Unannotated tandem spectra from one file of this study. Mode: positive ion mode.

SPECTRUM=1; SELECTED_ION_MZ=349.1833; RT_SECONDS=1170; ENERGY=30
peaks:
86.0960(1) 145.1007(1) 349.1829(100)

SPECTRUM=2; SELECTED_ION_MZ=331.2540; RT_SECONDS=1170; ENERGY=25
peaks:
82.0645(7) 83.0849(9) 100.1115(62) 110.0594(13) 128.0701(11) 182.1534(25)
209.1645(71) 210.1485(100) 211.1522(10) 218.1696(29) 226.1911(63) 227.1752(15)
228.1590(10) 267.7224(12) 281.7013(18) 326.2799(52) 327.2831(8) 331.2542(15)

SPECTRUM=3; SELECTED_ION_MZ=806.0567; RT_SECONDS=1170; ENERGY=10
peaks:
805.4323(1) 805.5477(1) 805.6790(1) 806.0559(79) 806.2130(1) 806.2291(1)
806.3898(100)

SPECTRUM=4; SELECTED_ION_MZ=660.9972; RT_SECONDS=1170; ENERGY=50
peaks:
70.0654(22) 72.0811(48) 84.0447(40) 84.0811(46) 86.0967(72) 88.0395(19)
102.0553(21) 110.0716(12) 120.0810(31) 127.0868(19) 129.1025(39) 134.0450(34)
142.0865(22) 157.0609(14) 187.1079(100) 215.1028(17) 228.0981(15) 245.0770(18)

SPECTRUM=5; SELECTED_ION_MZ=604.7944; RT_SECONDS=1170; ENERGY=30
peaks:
70.0631(25) 173.0791(14) 519.0206(15) 536.2745(13) 543.0249(37) 543.2755(26)
543.5251(19) 547.2808(82) 547.5313(100) 547.7817(53) 548.0327(31) 576.2858(23)
576.5353(22) 576.7862(13) 600.5390(28) 600.7893(40) 601.0400(17) 604.7945(63)

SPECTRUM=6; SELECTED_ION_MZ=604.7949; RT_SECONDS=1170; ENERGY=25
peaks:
173.0790(3) 543.0239(4) 543.2748(3) 547.2808(26) 547.5314(31) 547.7819(21)
548.0333(6) 576.0363(5) 576.2858(8) 576.5361(7) 576.7866(4) 577.0367(3)
600.2905(3) 600.5389(17) 600.7887(17) 601.0397(12) 601.2913(6) 604.7944(100)

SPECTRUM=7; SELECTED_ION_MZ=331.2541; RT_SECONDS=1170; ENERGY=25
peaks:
60.0808(17) 82.0652(13) 83.0855(13) 85.0284(100) 100.1120(72) 110.0601(12)
128.0705(12) 145.0494(19) 153.1273(11) 182.1539(31) 209.1648(59) 210.1488(66)
211.1522(13) 226.1913(40) 227.1755(9) 255.1588(13) 326.2800(25) 327.2836(9)

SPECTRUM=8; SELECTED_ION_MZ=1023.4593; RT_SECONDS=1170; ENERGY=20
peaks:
120.0811(4) 187.1443(6) 215.1392(16) 280.1294(9) 344.1816(40) 345.1850(6)
385.1355(12) 429.2707(5) 457.2655(13) 471.1833(13) 532.2038(11) 646.2460(4)
647.2311(5) 664.2571(100) 665.2601(31) 666.2627(5) 777.3413(7)

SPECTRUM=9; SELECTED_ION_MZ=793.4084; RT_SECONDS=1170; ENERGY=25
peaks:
70.0641(63) 183.1483(12) 211.1433(15) 213.0861(100) 230.1127(19) 231.0604(16)
284.1234(87) 285.1269(11) 339.2021(40) 443.1404(20) 514.1776(49) 515.1808(11)
622.6853(15) 716.7235(12) 717.0577(15) 763.9255(33) 764.4269(27) 764.9281(11)

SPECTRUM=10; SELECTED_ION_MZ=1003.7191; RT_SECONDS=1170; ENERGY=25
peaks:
70.0650(24) 86.0962(9) 129.1020(8) 136.0754(6) 141.1019(5) 169.0968(6)
173.1283(93) 174.1320(5) 201.1232(100) 202.1270(9) 233.1284(30) 261.1233(20)
272.1603(28) 332.1606(14) 416.2609(8) 949.6881(4)

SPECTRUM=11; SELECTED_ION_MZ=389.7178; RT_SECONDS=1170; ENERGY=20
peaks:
254.1340(11) 296.1566(6) 303.1644(9) 303.6683(13) 310.1716(5) 310.6761(7)
317.1804(10) 317.6839(13) 323.6844(7) 324.1874(6) 330.6923(15) 346.1951(9)
357.7095(40) 358.2111(15) 365.8279(6) 366.7149(100) 367.2164(40) 372.2308(14)

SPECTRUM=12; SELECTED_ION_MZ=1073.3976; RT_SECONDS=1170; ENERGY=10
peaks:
558.3361(11) 761.2745(4) 1064.0692(6) 1066.3962(9) 1066.5701(4) 1066.7175(4)
1066.7311(4) 1066.8896(7) 1067.2284(6) 1069.0626(8) 1070.7284(6) 1070.9003(6)
1071.0500(4) 1071.0673(4) 1071.2279(4) 1071.4016(3) 1071.5612(7) 1073.3995(100)

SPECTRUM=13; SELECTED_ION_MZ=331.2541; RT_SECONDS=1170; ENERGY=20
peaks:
100.1109(23) 182.1531(7) 209.1642(31) 210.1482(56) 211.1516(5) 218.1696(16)
226.1909(37) 228.1588(6) 267.7043(6) 267.7223(18) 281.7015(38) 282.2030(10)
309.2542(6) 322.2487(15) 322.7502(5) 326.2800(33) 327.2835(5) 331.2540(100)

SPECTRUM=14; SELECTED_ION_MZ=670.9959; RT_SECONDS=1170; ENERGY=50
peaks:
70.0640(100) 71.0673(4) 86.0953(45) 110.0702(42) 127.0855(14) 155.0805(13)
197.1275(5) 213.0862(9) 225.1225(7) 263.1382(9) 310.1390(7)

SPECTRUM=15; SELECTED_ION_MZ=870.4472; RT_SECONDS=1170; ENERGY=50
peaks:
56.0498(30) 70.0655(52) 72.0812(32) 84.0447(100) 84.0811(69) 86.0968(32)
101.0712(31) 102.0553(37) 112.0872(19) 115.0869(13) 120.0811(38) 129.0661(16)
129.1025(47) 155.0816(8) 185.0924(13) 201.0873(9) 213.0874(10) 240.0982(10)

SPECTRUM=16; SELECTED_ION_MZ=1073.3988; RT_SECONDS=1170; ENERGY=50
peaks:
70.0658(100) 74.0607(6) 84.0452(24) 84.0815(45) 86.0971(37) 87.0559(6)
101.0717(17) 102.0556(7) 110.0720(23) 115.0872(6) 120.0815(17) 129.1030(40)
136.0763(24) 141.1030(7) 173.1291(42) 201.1241(10) 233.1292(22) 261.1241(8)

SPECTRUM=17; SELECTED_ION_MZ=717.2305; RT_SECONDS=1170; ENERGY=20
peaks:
70.0655(6) 86.0967(5) 173.1286(78) 174.1320(6) 201.1236(100) 202.1270(9)
272.1606(36) 273.1636(5)

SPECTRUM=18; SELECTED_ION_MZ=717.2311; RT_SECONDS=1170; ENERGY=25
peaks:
70.0647(43) 84.0439(12) 86.0960(21) 101.0705(9) 102.0545(6) 120.0804(9)
129.1019(13) 136.0754(13) 141.1017(11) 169.0965(7) 173.1280(100) 174.1314(8)
201.1230(53) 233.1280(27) 261.1227(11) 272.1601(13) 332.1596(6) 416.2604(7)

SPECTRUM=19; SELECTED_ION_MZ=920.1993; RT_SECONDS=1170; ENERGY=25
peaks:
70.0656(29) 173.1288(67) 201.1238(100) 202.1275(10) 233.1289(24) 261.1238(16)
272.1608(26) 332.1609(12) 558.3363(10) 881.6045(12) 881.7484(24) 881.8910(27)
882.0349(26) 882.1778(18) 882.3211(11) 891.8959(9) 892.0394(11) 892.1832(10)

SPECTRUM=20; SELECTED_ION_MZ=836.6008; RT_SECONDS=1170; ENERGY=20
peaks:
70.0642(5) 173.1276(76) 174.1310(6) 201.1225(100) 202.1261(9) 233.1276(5)
272.1597(47) 273.1634(6) 791.4090(7) 791.5755(17) 791.7425(23) 791.9094(20)
792.0764(12) 792.2427(6) 803.4145(9) 803.5820(12) 803.7488(9) 803.9158(8)

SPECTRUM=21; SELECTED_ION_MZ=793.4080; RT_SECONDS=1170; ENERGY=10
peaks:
231.0599(1) 284.1230(2) 443.1405(2) 514.1772(24) 515.1802(5) 622.3500(1)
622.6837(1) 716.7227(6) 717.0572(7) 717.3916(3) 717.7266(2) 763.9247(3)
764.4257(2) 793.4080(100)

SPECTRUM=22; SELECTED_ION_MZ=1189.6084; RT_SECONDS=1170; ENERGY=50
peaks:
70.0636(100) 84.0429(9) 86.0961(12) 101.0706(14) 115.0858(6) 120.0800(6)
141.1010(6) 169.0961(7) 169.1325(10) 183.1482(31) 185.0910(10) 197.1274(7)
211.1431(15) 213.0861(49) 228.1698(6) 242.1492(6) 284.1225(10) 339.2015(18)

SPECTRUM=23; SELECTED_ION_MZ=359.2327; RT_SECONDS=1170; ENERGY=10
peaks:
359.2330(100)

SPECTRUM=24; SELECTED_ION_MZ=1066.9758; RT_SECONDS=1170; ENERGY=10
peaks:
215.1392(4) 220.0926(9) 344.1811(30) 345.1845(4) 367.1607(6) 429.2702(7)
457.2652(100) 458.2684(20) 751.2889(42) 752.2920(13)

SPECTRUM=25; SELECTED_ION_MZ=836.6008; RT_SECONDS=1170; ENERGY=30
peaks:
70.0649(51) 84.0442(9) 84.0805(7) 86.0962(18) 101.0707(11) 120.0805(8)
129.1019(20) 136.0754(15) 141.1019(9) 169.0968(8) 173.1282(100) 174.1316(8)
201.1231(60) 233.1282(35) 261.1231(17) 272.1603(10) 332.1601(10) 416.2614(8)

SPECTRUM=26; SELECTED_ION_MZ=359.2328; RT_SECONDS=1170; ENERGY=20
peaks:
359.2330(100)

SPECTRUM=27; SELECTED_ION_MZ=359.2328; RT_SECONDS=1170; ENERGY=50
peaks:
55.0540(18) 100.1119(13) 166.1589(14) 228.1382(23) 237.1435(54) 246.1485(10)
309.7065(10) 314.2065(12) 318.7117(10) 323.2118(40) 323.7135(14) 332.2171(73)
332.7187(26) 341.2223(100) 341.7239(35) 350.2276(94) 350.7292(34) 359.2329(35)

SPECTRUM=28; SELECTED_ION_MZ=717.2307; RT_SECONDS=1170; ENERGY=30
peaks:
70.0651(55) 84.0444(19) 84.0807(8) 86.0964(26) 101.0709(15) 102.0549(9)
110.0712(7) 120.0807(14) 129.1021(21) 136.0756(19) 141.1021(9) 173.1283(100)
174.1318(8) 201.1233(49) 233.1283(27) 261.1233(11) 272.1604(9) 416.2615(8)

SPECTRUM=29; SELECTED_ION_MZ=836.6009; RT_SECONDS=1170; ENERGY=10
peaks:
173.1274(12) 201.1224(22) 272.1596(25) 273.1643(2) 791.5770(3) 791.7427(3)
791.9083(3) 803.5831(2) 836.6031(100)

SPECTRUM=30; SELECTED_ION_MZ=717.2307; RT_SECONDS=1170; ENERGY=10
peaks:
173.1283(81) 201.1233(100) 202.1268(7) 272.1603(85) 273.1635(7) 678.6378(11)
678.7802(17) 678.9237(10) 679.0665(9) 688.9274(16) 689.0734(8) 717.2315(78)

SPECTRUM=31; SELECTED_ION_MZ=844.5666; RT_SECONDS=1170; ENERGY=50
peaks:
56.0493(6) 70.0650(62) 72.0806(11) 84.0442(10) 84.0806(12) 86.0962(26)
102.0548(7) 103.0541(6) 110.0711(46) 120.0806(100) 121.0839(8) 127.0864(7)
129.1020(10) 153.1020(8) 155.0813(28) 201.1054(5) 221.1283(13) 302.1493(7)

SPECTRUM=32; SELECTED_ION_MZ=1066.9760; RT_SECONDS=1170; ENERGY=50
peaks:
70.0655(100) 86.0968(12) 87.0557(7) 101.0713(6) 120.0811(30) 155.0818(9)
167.0818(8) 185.0924(11) 187.1444(48) 212.1033(18) 213.0874(13) 215.1393(13)
269.1249(6) 270.1088(7) 385.1357(7)

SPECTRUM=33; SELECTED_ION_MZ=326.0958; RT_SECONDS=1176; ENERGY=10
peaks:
283.0535(1) 326.0957(100)

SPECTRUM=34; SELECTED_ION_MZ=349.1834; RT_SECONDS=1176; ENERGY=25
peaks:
86.0961(1) 132.1016(1) 145.1010(1) 262.9895(1) 349.1831(100)

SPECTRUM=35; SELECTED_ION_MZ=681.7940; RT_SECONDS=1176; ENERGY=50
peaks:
60.0434(25) 70.0642(16) 72.0798(100) 84.0435(32) 86.0955(43) 102.0540(30)
115.0493(19) 118.0853(51) 120.0798(93) 127.0493(22) 129.1013(55) 169.0599(65)
170.0439(16) 175.1068(31) 187.0704(53) 238.0815(94) 267.1081(17) 295.1030(48)

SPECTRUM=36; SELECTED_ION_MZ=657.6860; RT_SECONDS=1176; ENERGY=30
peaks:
55.0536(6) 72.0802(100) 86.0958(27) 120.0801(81) 121.0835(6) 129.1016(5)
147.0758(10) 159.1122(27) 187.1072(23) 207.1123(11) 233.1643(18) 235.1072(10)
248.1235(10) 254.1493(5) 261.1592(7) 272.1601(7) 316.1652(20) 348.1913(5)

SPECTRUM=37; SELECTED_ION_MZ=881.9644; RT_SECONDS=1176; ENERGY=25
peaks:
86.0947(78) 102.0532(19) 129.1005(51) 143.1162(62) 171.1111(82) 215.1011(53)
228.1326(22) 232.1276(100) 259.0909(47) 300.1539(39) 386.2385(22) 388.1336(25)
429.1962(26) 473.3072(32) 558.2394(34) 617.3609(56) 671.3235(23) 817.4766(20)

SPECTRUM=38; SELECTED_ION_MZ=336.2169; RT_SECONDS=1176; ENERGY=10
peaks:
149.0229(1) 271.9995(1) 277.1433(1) 290.0101(1) 336.2167(100)

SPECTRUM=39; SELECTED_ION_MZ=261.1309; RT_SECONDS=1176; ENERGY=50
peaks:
55.0533(12) 56.9640(74) 67.0534(9) 79.0534(9) 81.0691(11) 84.9590(100)
91.0535(15) 93.0567(54) 102.9696(16) 105.0691(10) 106.0645(16) 111.8913(35)
129.9019(58) 135.0322(9) 147.9126(42) 165.9232(37) 175.9074(9) 261.1307(28)

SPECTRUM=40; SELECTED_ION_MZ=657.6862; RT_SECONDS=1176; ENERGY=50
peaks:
55.0545(9) 72.0810(76) 84.0446(11) 84.0810(25) 86.0967(69) 120.0809(100)
121.0842(7) 129.1024(34) 130.0500(7) 131.0816(7) 136.0758(12) 147.0765(6)
159.0765(6) 159.1128(8) 183.1129(7) 207.1129(23) 230.1500(6) 233.1649(7)

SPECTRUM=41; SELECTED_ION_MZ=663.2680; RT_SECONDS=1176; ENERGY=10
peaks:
106.0496(24) 120.0805(92) 121.0838(5) 235.1075(4) 253.1180(100) 254.1216(9)
382.1723(5) 610.7461(10) 611.2473(6)

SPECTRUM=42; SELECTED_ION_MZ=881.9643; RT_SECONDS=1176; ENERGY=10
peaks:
232.1272(21) 233.1309(2) 247.1089(1) 345.2115(4) 473.3063(3) 617.3608(2)
766.4019(2) 766.9036(1) 823.4234(2) 823.9252(3) 824.4229(1) 872.9576(1)
873.4535(2) 873.9554(1) 881.9633(100)

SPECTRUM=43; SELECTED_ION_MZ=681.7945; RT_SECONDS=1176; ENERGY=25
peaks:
72.0800(62) 86.0957(17) 118.0855(67) 129.1015(32) 175.1070(100) 187.0707(62)
232.1286(23) 238.0815(26) 256.0922(29) 271.1396(18) 289.1501(50) 295.1031(50)
313.1136(31) 418.1928(26) 424.1457(17) 442.1562(37) 489.2300(28) 614.2052(35)

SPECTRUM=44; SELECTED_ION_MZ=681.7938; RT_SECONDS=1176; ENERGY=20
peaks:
72.0800(50) 118.0854(65) 129.1015(19) 172.0707(14) 175.1069(100) 187.0706(52)
232.1284(27) 256.0922(31) 271.1395(15) 289.1500(73) 295.1029(38) 313.1137(33)
418.1927(49) 424.1455(16) 442.1561(47) 489.2297(50) 596.1944(13) 614.2042(25)

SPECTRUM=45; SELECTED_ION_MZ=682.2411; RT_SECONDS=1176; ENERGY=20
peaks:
72.0810(1) 118.0864(2) 120.0808(2) 175.1077(3) 187.0715(1) 253.1181(1)
289.1507(2) 295.1036(1) 418.1933(1) 434.1451(1) 615.7222(1) 629.7197(4)
630.2211(2) 638.7245(1) 673.2357(4) 673.7326(4) 674.2317(2) 682.2408(100)

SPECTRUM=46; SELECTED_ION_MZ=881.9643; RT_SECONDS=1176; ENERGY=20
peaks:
86.0942(22) 129.1000(14) 143.1157(10) 171.1107(18) 215.1007(21) 228.1324(10)
232.1272(100) 259.0907(10) 300.1536(11) 345.2115(19) 429.1965(11) 473.3065(24)
558.2394(16) 560.3387(13) 617.3604(34) 671.3233(15) 730.4442(10) 817.4780(11)

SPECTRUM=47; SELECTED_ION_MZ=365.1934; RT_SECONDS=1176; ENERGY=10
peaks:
301.9778(1) 365.1931(100)

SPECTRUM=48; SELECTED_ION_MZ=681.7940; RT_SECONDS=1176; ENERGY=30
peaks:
72.0797(77) 86.0953(24) 102.0539(19) 118.0852(74) 120.0797(22) 129.1012(49)
169.0599(21) 175.1068(100) 187.0704(65) 238.0814(46) 256.0919(24) 289.1498(30)
295.1029(63) 313.1134(27) 424.1456(20) 442.1563(38) 596.1946(23) 614.2047(29)

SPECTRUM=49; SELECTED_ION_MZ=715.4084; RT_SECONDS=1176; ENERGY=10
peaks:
715.4078(100)

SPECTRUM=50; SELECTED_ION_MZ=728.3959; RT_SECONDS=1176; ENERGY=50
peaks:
56.0499(8) 70.0656(30) 72.0812(31) 84.0448(100) 84.0812(54) 86.0968(33)
101.0713(30) 102.0554(29) 112.0873(14) 115.0870(11) 120.0811(39) 129.0662(14)
129.1026(40) 155.0819(8) 201.0873(8) 240.0982(7) 379.2015(18) 379.7028(7)

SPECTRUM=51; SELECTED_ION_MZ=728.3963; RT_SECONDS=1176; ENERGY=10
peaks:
721.5625(2) 725.8957(2) 726.0661(2) 728.3972(100)

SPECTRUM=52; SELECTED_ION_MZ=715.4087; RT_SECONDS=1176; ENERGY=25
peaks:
86.0938(1) 715.4082(100)

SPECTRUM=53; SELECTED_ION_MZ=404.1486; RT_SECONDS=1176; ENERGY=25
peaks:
58.0645(2) 85.0278(3) 140.1429(3) 208.0713(43) 209.0747(2) 237.0974(3)
382.0536(3) 404.1490(100)

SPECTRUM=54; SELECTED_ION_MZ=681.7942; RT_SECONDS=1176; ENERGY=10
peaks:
72.0811(11) 118.0864(40) 175.1078(53) 187.0715(9) 232.1293(21) 256.0927(15)
289.1507(100) 313.1144(9) 418.1930(57) 419.1965(9) 442.1566(49) 489.2299(57)
490.2329(9) 602.3147(14) 614.2044(11) 672.7889(16) 673.2882(9) 681.7932(42)

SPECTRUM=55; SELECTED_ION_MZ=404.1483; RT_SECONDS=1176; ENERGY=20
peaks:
58.0645(1) 80.9473(1) 140.1430(2) 208.0713(8) 237.0979(1) 250.1059(1)
382.0535(2) 404.1489(100)

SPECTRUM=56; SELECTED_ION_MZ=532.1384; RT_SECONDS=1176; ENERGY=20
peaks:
312.1163(81) 313.1195(10) 356.1061(100) 357.1095(15) 374.0910(10) 392.1014(5)

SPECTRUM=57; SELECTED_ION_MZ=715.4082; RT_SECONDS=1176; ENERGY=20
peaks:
715.4080(100)

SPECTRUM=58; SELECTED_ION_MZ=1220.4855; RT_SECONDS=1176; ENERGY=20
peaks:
120.0812(23) 230.0774(23) 240.1345(16) 244.0931(53) 268.1295(15) 316.1130(19)
344.1204(34) 354.1772(18) 355.1250(24) 359.1201(21) 373.1356(71) 382.1724(100)
412.1464(25) 413.1288(17) 430.1568(55) 497.1991(72) 611.2420(38) 740.2847(61)

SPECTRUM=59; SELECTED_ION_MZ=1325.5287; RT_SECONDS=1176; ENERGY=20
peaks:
120.0813(45) 230.0776(23) 244.0933(63) 253.1188(35) 316.1129(22) 334.1402(37)
344.1205(34) 354.1777(18) 355.1253(26) 359.1201(24) 373.1358(97) 382.1727(100)
412.1468(19) 430.1571(51) 488.1628(17) 497.1997(64) 611.2428(40) 740.2853(65)

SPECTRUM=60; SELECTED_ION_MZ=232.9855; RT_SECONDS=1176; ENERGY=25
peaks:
120.0808(5) 125.9358(13) 153.0286(100) 154.0319(5) 154.0862(12) 172.0968(9)
215.1389(5) 232.9855(28)

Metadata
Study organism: Homo sapiens
Project: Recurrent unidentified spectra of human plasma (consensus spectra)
